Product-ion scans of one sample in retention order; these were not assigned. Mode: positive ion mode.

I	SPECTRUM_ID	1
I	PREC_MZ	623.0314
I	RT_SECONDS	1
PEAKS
623.032 (100)
540.004 (91)
477.985 (33)
558.015 (28)
475.989 (19)
393.963 (19)
455.982 (15)
413.970 (12)
415.966 (11)
541.006 (10)
331.943 (10)
351.950 (7)
289.930 (5)
353.946 (5)
457.978 (5)
478.980 (4)
269.923 (4)

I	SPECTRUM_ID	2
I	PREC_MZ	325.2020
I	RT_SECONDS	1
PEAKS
325.201 (100)
323.185 (17)
262.911 (9)
131.058 (8)
84.928 (7)
199.128 (6)
131.983 (5)

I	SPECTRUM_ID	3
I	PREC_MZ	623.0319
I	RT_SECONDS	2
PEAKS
623.032 (100)
540.004 (88)
477.985 (33)
558.016 (28)
393.962 (22)
475.990 (18)
455.981 (14)
413.970 (13)
415.966 (12)
541.007 (11)
331.943 (11)
351.950 (7)
289.930 (5)
457.980 (5)
559.018 (4)
269.923 (4)
373.954 (4)
353.944 (4)
395.958 (4)

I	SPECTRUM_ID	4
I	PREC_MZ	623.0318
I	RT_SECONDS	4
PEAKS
623.032 (100)
540.003 (91)
477.985 (36)
558.014 (29)
475.989 (22)
393.963 (21)
455.982 (19)
413.970 (13)
415.967 (12)
331.943 (12)
541.008 (11)
351.950 (7)
289.931 (6)
457.978 (5)
269.922 (5)
353.945 (4)
478.981 (4)
329.947 (4)
333.938 (4)
291.925 (4)
559.015 (4)
290.915 (4)

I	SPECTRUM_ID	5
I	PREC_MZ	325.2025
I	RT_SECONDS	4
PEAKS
325.202 (100)
323.186 (25)
119.057 (13)
84.924 (7)
280.924 (7)
224.929 (6)
262.912 (6)
96.969 (6)
266.900 (5)
207.018 (5)

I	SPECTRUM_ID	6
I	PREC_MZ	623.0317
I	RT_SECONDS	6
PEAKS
623.032 (100)
540.004 (85)
477.985 (34)
558.015 (24)
393.962 (20)
475.989 (19)
455.982 (17)
413.969 (12)
415.966 (12)
541.006 (9)
331.943 (8)
351.950 (8)
289.930 (6)
457.978 (6)
269.922 (5)
353.947 (4)
395.959 (4)
352.936 (4)

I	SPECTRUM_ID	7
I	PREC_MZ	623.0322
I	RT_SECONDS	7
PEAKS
623.032 (100)
540.004 (83)
477.986 (31)
558.014 (26)
393.963 (20)
475.989 (20)
455.981 (16)
415.966 (13)
413.971 (12)
331.943 (11)
541.007 (10)
351.951 (8)
289.930 (7)
395.959 (5)
457.978 (5)
353.945 (4)
478.987 (4)
333.938 (4)
290.914 (4)
373.956 (4)

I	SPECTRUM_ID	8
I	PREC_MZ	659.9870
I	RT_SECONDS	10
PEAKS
341.200 (100)
357.194 (33)
355.177 (31)
342.200 (26)
339.184 (23)
355.213 (22)
343.211 (21)
325.200 (16)
327.218 (12)
359.210 (12)
326.206 (11)
353.199 (10)
340.185 (10)
602.021 (10)
622.030 (7)
356.215 (7)
356.179 (7)
354.197 (6)
344.212 (4)

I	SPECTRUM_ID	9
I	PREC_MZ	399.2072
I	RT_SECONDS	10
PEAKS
399.206 (100)
115.931 (23)
339.184 (14)
133.941 (9)
341.198 (7)
130.972 (5)
148.988 (5)
332.926 (5)
247.913 (5)
355.154 (4)
157.944 (4)
375.945 (4)
357.201 (3)
249.960 (3)
101.032 (3)
131.944 (3)
276.906 (3)
391.170 (3)

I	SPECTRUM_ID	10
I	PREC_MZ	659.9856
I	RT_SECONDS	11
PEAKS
341.199 (100)
355.211 (38)
343.213 (29)
355.181 (25)
339.185 (24)
342.202 (22)
357.195 (21)
325.202 (18)
359.207 (13)
340.185 (11)
327.216 (10)
356.222 (9)
328.229 (7)
345.228 (7)
356.182 (7)
353.198 (6)
622.031 (6)
358.204 (5)

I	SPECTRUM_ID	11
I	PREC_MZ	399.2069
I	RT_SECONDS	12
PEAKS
399.207 (100)
115.930 (22)
341.199 (8)
133.944 (6)
339.175 (5)
243.921 (4)
351.834 (3)
397.191 (3)
342.204 (3)
205.959 (3)
373.960 (3)
130.972 (3)
359.173 (3)
188.894 (3)
394.806 (3)

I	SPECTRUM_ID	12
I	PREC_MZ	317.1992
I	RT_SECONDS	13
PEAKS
218.964 (100)
182.941 (50)
190.968 (45)
200.953 (41)
220.964 (35)
219.970 (29)
162.970 (28)
172.956 (20)
145.075 (20)
202.953 (19)
91.021 (19)
228.989 (18)
104.076 (18)
200.989 (17)
161.108 (16)
244.009 (16)
254.037 (16)
155.059 (16)
240.934 (15)
163.971 (15)
105.038 (15)
246.998 (15)
216.928 (14)
208.946 (14)
184.941 (14)
206.022 (14)
194.923 (13)
138.945 (13)

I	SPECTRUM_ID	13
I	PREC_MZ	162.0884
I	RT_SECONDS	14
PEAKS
162.088 (100)
102.060 (21)
103.008 (6)
160.073 (4)
84.994 (3)
116.078 (2)
130.059 (2)
103.063 (1)
60.992 (1)
98.064 (1)
58.029 (1)

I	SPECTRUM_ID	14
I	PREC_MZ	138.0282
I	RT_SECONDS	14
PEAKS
138.028 (100)
94.033 (51)
92.017 (37)
77.999 (19)
93.024 (17)
96.012 (12)
110.030 (11)
79.006 (8)
65.001 (5)
95.035 (4)
136.012 (3)
119.006 (2)
125.019 (2)
80.013 (2)

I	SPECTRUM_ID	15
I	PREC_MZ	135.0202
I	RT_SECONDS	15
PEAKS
94.033 (100)
92.017 (82)
77.999 (52)
93.025 (42)
110.029 (32)
96.012 (27)
65.002 (27)
104.938 (24)
102.921 (22)
79.007 (20)
119.962 (18)
100.905 (11)
119.006 (11)
125.017 (9)
62.988 (9)
110.007 (9)
72.992 (7)
80.015 (6)
120.015 (6)

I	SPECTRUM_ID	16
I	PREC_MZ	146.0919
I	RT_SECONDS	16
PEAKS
146.093 (100)
144.076 (67)
128.043 (14)
119.892 (11)
102.061 (11)
87.011 (9)
84.010 (6)
84.047 (5)
117.030 (5)
114.026 (4)
83.041 (3)
58.029 (3)
85.055 (3)
98.047 (3)
86.027 (3)

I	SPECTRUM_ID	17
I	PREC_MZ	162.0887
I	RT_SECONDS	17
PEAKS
162.088 (100)
102.060 (21)
160.073 (5)
116.077 (4)
84.993 (3)
60.991 (2)
103.007 (2)
130.057 (2)
114.061 (2)
58.027 (2)
83.038 (2)
128.077 (1)
85.057 (1)
72.046 (1)
73.053 (1)
71.038 (1)
104.074 (1)
155.913 (1)
86.026 (1)
100.044 (1)
91.021 (1)
98.067 (1)
70.029 (1)
86.065 (1)
118.035 (1)

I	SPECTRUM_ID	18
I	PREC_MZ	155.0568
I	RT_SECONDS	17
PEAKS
109.046 (100)
110.053 (63)
155.057 (45)
95.028 (24)
137.044 (10)
111.058 (7)

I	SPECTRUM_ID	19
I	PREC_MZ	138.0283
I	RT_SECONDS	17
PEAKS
138.028 (100)
94.033 (55)
92.017 (32)
93.024 (20)
77.999 (19)
96.012 (13)
110.029 (12)
79.006 (9)
95.036 (6)
119.006 (5)
110.005 (4)
80.015 (4)
65.003 (4)
125.020 (3)

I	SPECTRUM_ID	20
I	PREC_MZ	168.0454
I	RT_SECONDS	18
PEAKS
121.060 (100)
84.926 (83)
168.045 (70)
166.064 (58)
120.051 (35)
122.064 (18)
107.043 (15)
109.045 (14)
148.050 (12)
92.015 (10)
122.032 (9)
95.027 (9)
150.029 (8)
91.017 (7)
58.027 (6)
105.038 (6)
136.006 (5)
114.997 (5)

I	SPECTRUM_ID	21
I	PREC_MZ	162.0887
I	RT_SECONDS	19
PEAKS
144.054 (100)
162.089 (82)
143.047 (43)
117.040 (22)
115.025 (17)
102.060 (16)
155.036 (12)
91.021 (9)
116.078 (7)
145.056 (7)
128.021 (6)
142.040 (6)
103.010 (5)
160.074 (4)
118.038 (4)

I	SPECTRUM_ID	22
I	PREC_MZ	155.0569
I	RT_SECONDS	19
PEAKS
109.046 (100)
110.053 (62)
155.057 (47)
95.029 (19)
111.058 (8)
137.044 (8)

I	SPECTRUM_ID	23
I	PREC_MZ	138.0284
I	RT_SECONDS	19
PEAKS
138.028 (100)
94.032 (50)
92.017 (39)
77.998 (16)
93.024 (9)
96.013 (9)
110.029 (8)
79.007 (8)
65.002 (7)
136.012 (6)
95.035 (5)
119.004 (4)
110.003 (3)
67.019 (2)
125.020 (2)
97.043 (2)

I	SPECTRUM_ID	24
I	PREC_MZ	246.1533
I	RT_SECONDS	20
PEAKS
84.995 (100)
186.079 (61)
137.043 (25)
230.071 (17)
150.053 (13)
209.072 (11)
187.079 (9)
184.062 (8)
246.153 (7)
136.038 (7)
144.077 (6)
163.064 (5)
85.998 (5)
212.145 (4)
112.019 (4)
151.061 (4)
155.035 (4)
168.115 (4)
123.037 (4)

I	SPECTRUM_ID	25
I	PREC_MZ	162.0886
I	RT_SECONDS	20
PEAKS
162.088 (100)
102.060 (20)
144.053 (13)
143.047 (10)
103.008 (8)
160.074 (8)
115.025 (8)
105.039 (4)
114.060 (4)
130.059 (4)
97.032 (3)
145.059 (3)
106.017 (3)
84.926 (3)
131.021 (3)
127.028 (2)
116.034 (2)
58.025 (2)
129.040 (2)
136.020 (2)

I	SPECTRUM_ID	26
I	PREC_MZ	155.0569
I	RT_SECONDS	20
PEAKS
109.046 (100)
110.054 (57)
155.057 (43)
95.028 (15)
137.044 (9)
111.059 (7)

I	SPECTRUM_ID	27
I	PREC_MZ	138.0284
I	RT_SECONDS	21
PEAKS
138.029 (100)
94.033 (70)
92.017 (49)
77.999 (24)
93.024 (20)
110.030 (17)
96.012 (8)
79.007 (6)
65.003 (5)
125.020 (3)

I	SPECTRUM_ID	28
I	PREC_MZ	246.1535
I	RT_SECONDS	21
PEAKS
186.078 (100)
114.098 (74)
168.115 (72)
210.140 (46)
84.995 (38)
230.072 (37)
137.044 (33)
114.036 (29)
186.128 (23)
150.054 (19)
244.176 (19)
184.062 (18)
156.122 (18)
105.040 (15)
185.070 (13)
187.081 (11)
183.055 (11)
169.117 (10)
155.053 (10)
199.087 (10)
209.072 (10)
112.022 (10)
151.063 (10)
212.149 (9)
112.046 (9)
149.048 (8)
214.162 (8)
226.162 (8)

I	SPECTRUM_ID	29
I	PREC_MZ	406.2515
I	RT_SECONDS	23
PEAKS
406.255 (100)
404.239 (42)
389.189 (31)
171.094 (26)
147.053 (24)
173.073 (24)
133.073 (24)
175.086 (23)
149.071 (23)
215.048 (22)
145.075 (22)
161.037 (21)
179.069 (21)
187.052 (21)
386.225 (21)
376.202 (21)
161.073 (20)
119.056 (19)
185.077 (18)
200.098 (18)
187.091 (18)
159.091 (18)
219.098 (18)
150.071 (17)
203.085 (17)
123.052 (17)
177.069 (17)
158.084 (17)

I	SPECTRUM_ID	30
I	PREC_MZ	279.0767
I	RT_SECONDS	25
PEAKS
124.059 (100)
108.014 (61)
204.024 (52)
155.987 (49)
186.011 (36)
92.017 (29)
213.094 (19)
279.076 (12)
122.043 (9)
95.028 (7)
125.060 (6)
93.022 (4)
123.051 (4)

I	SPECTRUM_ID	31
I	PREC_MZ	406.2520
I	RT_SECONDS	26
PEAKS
406.251 (100)
177.067 (48)
404.236 (45)
233.097 (37)
387.168 (35)
145.075 (35)
211.093 (34)
105.036 (34)
389.179 (34)
147.092 (33)
109.036 (32)
147.057 (32)
185.073 (31)
163.097 (31)
169.075 (31)
119.056 (29)
133.076 (29)
404.157 (27)
81.035 (27)
388.236 (27)
371.071 (27)
217.104 (26)
107.055 (26)
187.054 (26)
203.091 (25)
330.194 (25)
359.174 (25)
165.044 (24)

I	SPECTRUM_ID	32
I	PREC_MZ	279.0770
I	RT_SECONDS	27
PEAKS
124.059 (100)
108.014 (58)
204.024 (48)
155.987 (45)
186.011 (33)
92.017 (32)
213.095 (19)
279.076 (13)
122.043 (9)
95.028 (5)
125.061 (5)

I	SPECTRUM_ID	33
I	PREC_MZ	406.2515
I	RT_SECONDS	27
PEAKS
406.251 (100)
404.236 (75)
161.070 (45)
334.226 (41)
175.090 (40)
119.057 (37)
189.069 (37)
133.073 (36)
193.080 (35)
177.066 (33)
145.075 (33)
205.068 (30)
129.040 (29)
159.092 (28)
173.073 (28)
175.053 (28)
131.061 (27)
84.926 (26)
183.095 (26)
317.161 (26)
373.155 (25)
199.091 (25)
167.046 (23)
191.086 (23)
365.152 (23)
289.128 (23)
201.104 (22)
388.238 (22)

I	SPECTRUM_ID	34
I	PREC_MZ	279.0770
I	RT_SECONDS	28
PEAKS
124.059 (100)
108.014 (73)
204.023 (51)
155.987 (45)
92.016 (33)
186.011 (29)
213.095 (20)
279.075 (10)
122.043 (8)
125.061 (6)
205.027 (5)
95.028 (4)
105.039 (4)
93.024 (4)

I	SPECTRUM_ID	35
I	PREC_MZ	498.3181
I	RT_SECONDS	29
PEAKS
498.318 (100)
208.151 (3)
255.121 (2)
424.279 (1)
131.100 (1)
207.143 (1)
160.013 (1)
305.090 (1)
496.253 (1)
138.030 (1)
123.052 (1)
291.077 (1)
482.150 (1)
454.318 (1)
147.055 (1)
119.056 (1)
297.093 (1)

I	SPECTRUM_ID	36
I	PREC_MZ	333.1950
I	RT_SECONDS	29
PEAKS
145.075 (100)
105.039 (69)
135.053 (64)
157.077 (63)
159.093 (58)
147.055 (58)
107.055 (57)
149.071 (51)
175.089 (48)
109.035 (48)
163.050 (48)
119.057 (48)
123.052 (44)
173.073 (44)
131.057 (43)
133.073 (41)
127.047 (38)
161.072 (35)
91.021 (35)
147.091 (35)
159.058 (34)
195.096 (34)
143.058 (33)
165.067 (32)
171.093 (32)
197.114 (32)
173.110 (32)
315.184 (30)

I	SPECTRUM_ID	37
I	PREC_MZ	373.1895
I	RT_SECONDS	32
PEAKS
373.189 (100)
371.179 (6)
105.037 (5)
159.093 (5)
145.076 (5)
355.177 (5)
175.054 (4)
171.094 (4)
343.191 (3)
91.023 (3)
297.980 (3)
161.073 (3)
93.036 (3)
226.148 (3)
357.157 (3)
183.099 (3)
247.914 (3)
187.090 (3)
159.054 (3)
197.113 (2)
229.101 (2)
95.018 (2)
315.143 (2)
163.088 (2)
358.232 (2)
161.105 (2)
131.058 (2)
148.090 (2)

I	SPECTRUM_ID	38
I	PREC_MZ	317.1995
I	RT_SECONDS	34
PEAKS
119.057 (100)
105.039 (86)
133.074 (82)
161.072 (78)
107.054 (77)
159.093 (73)
149.071 (69)
147.091 (64)
157.076 (62)
171.094 (58)
145.075 (56)
183.095 (49)
173.109 (47)
121.073 (43)
215.125 (41)
169.078 (41)
189.105 (41)
173.071 (40)
131.058 (40)
91.021 (40)
95.052 (39)
143.060 (38)
175.087 (38)
93.038 (37)
123.052 (37)
135.089 (33)
201.107 (32)
177.070 (31)

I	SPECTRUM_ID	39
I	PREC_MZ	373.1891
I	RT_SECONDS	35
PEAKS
373.190 (100)
371.173 (8)
355.177 (4)
147.056 (4)
143.060 (3)
119.056 (2)
161.072 (2)
197.107 (2)
95.053 (2)
343.179 (2)
199.094 (2)
307.117 (2)
159.058 (2)
288.964 (2)
317.161 (2)
173.081 (2)
163.049 (2)
325.133 (2)
167.046 (2)
131.058 (2)
177.069 (2)
315.141 (2)
91.024 (2)
249.136 (2)
191.086 (2)
235.119 (2)
271.923 (1)
159.090 (1)

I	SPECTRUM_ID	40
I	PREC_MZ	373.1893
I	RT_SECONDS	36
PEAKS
373.190 (100)
371.174 (26)
105.039 (4)
355.179 (3)
317.162 (3)
343.188 (3)
169.079 (3)
171.094 (2)
177.071 (2)
121.072 (2)
159.056 (2)
213.108 (2)
315.143 (2)
100.941 (2)
233.102 (2)
187.088 (2)
159.090 (2)
97.035 (2)
119.058 (2)
185.114 (2)
353.165 (2)
135.055 (2)
137.066 (2)
183.093 (2)
107.018 (2)
157.078 (2)
145.075 (2)
147.056 (2)

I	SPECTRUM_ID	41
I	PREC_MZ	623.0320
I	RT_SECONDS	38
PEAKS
623.031 (100)
540.003 (89)
477.984 (35)
558.014 (30)
475.989 (19)
393.962 (18)
455.983 (17)
413.971 (14)
415.965 (11)
331.942 (10)
541.007 (10)
351.950 (7)
289.930 (7)
457.977 (5)
478.983 (4)
559.020 (4)
353.947 (4)
269.921 (4)
290.915 (4)
291.925 (4)

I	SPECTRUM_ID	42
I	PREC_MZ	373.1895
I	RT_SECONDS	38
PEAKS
373.190 (100)
371.175 (38)
355.179 (8)
161.072 (3)
173.108 (3)
91.024 (3)
135.053 (3)
157.079 (2)
185.111 (2)
195.096 (2)
149.037 (2)
159.057 (2)
357.193 (2)
131.058 (2)
93.035 (2)
197.027 (2)
163.051 (2)
337.167 (2)
95.051 (2)
191.083 (2)
175.055 (2)
371.138 (2)
107.019 (2)
144.063 (2)
355.949 (2)
109.035 (2)
227.049 (2)
211.127 (2)

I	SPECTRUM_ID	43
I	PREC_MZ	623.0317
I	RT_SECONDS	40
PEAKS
623.032 (100)
540.004 (93)
477.985 (35)
558.015 (29)
475.989 (22)
393.963 (21)
455.982 (19)
413.969 (14)
415.965 (12)
541.007 (11)
331.943 (10)
351.951 (8)
289.930 (6)
353.945 (5)
457.981 (5)
290.914 (5)
269.921 (4)
373.956 (4)
352.937 (4)

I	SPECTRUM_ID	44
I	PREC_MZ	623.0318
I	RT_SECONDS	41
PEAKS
623.031 (100)
540.004 (83)
477.986 (31)
558.015 (27)
393.963 (19)
455.981 (17)
475.989 (16)
413.970 (12)
415.966 (11)
331.943 (10)
541.008 (9)
351.949 (6)
289.930 (6)
457.978 (5)
353.946 (5)
333.938 (4)
395.961 (4)

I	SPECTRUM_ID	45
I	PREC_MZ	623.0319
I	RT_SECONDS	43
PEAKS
623.032 (100)
540.004 (83)
477.985 (34)
558.014 (26)
475.988 (20)
393.963 (20)
455.981 (19)
413.969 (12)
415.965 (11)
331.943 (10)
541.006 (9)
351.950 (8)
289.932 (5)
457.978 (5)
478.985 (4)
333.936 (4)
291.924 (4)
373.955 (4)

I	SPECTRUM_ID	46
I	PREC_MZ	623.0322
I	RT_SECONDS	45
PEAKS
623.032 (100)
540.003 (81)
477.984 (33)
558.015 (26)
475.989 (19)
393.963 (17)
455.982 (16)
413.970 (12)
415.966 (12)
331.943 (10)
541.006 (9)
351.950 (8)
289.930 (6)
457.978 (5)
290.914 (4)
395.960 (4)
291.926 (4)

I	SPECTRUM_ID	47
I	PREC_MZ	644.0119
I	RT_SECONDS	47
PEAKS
325.203 (100)
341.200 (44)
327.217 (38)
339.181 (31)
326.205 (30)
644.011 (16)
328.223 (16)
343.215 (10)
602.030 (9)
323.183 (8)
340.186 (6)
357.148 (6)
389.185 (6)
337.167 (5)
603.029 (5)
349.115 (5)
342.204 (5)
303.014 (4)
147.090 (4)
353.145 (4)

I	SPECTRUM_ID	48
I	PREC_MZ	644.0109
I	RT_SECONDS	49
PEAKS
325.202 (100)
341.197 (72)
327.218 (42)
339.183 (32)
326.205 (30)
343.212 (19)
342.197 (13)
644.018 (11)
373.188 (9)
328.219 (8)
323.191 (8)
602.019 (7)
357.192 (7)
340.186 (6)
309.068 (6)
622.041 (6)
642.346 (5)
337.169 (5)
239.042 (5)
585.086 (5)
358.197 (5)
420.129 (4)
315.145 (4)
377.193 (4)

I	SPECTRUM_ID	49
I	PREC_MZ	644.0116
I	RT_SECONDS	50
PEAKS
325.203 (100)
341.199 (62)
327.215 (41)
326.207 (30)
339.184 (26)
644.009 (20)
602.019 (16)
342.196 (14)
328.222 (13)
343.211 (9)
340.187 (8)
323.184 (7)
220.915 (6)
324.190 (6)
357.199 (6)
405.181 (5)
226.931 (5)
419.167 (5)
582.010 (5)
622.030 (5)

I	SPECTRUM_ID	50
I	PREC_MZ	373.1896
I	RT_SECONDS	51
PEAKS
373.188 (100)
371.175 (50)
355.173 (7)
163.051 (7)
173.076 (5)
145.073 (5)
315.146 (4)
163.089 (4)
147.089 (4)
215.091 (4)
105.040 (4)
245.922 (4)
133.077 (4)
353.167 (4)
343.181 (4)
131.058 (4)
157.075 (4)
353.946 (4)
203.083 (3)
143.058 (3)
329.156 (3)
175.049 (3)
152.052 (3)
243.919 (3)
119.056 (3)
195.103 (3)
357.194 (3)
299.158 (3)

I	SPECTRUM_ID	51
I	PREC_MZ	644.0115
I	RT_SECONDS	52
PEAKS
325.202 (100)
341.197 (79)
327.219 (74)
339.183 (39)
326.206 (29)
644.008 (28)
328.223 (21)
342.199 (14)
343.215 (11)
602.020 (9)
323.188 (8)
357.197 (8)
373.190 (7)
371.168 (7)
329.224 (6)
622.037 (6)
316.085 (6)
340.183 (6)
329.159 (5)
357.147 (5)
361.168 (4)
420.504 (4)

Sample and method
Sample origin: Sarcophyton trocheliophorum
Mass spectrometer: maXis
Setting: Short Drop-Off
Extract: dichloromethane-methanol (1:1)
Method: C18 reverse phase, ESI positive, maXis
Material: soft coral crude extract
Latitude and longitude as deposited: 7.27 N, 134.53 E
Project: Sarcophyton coral samples from Palau
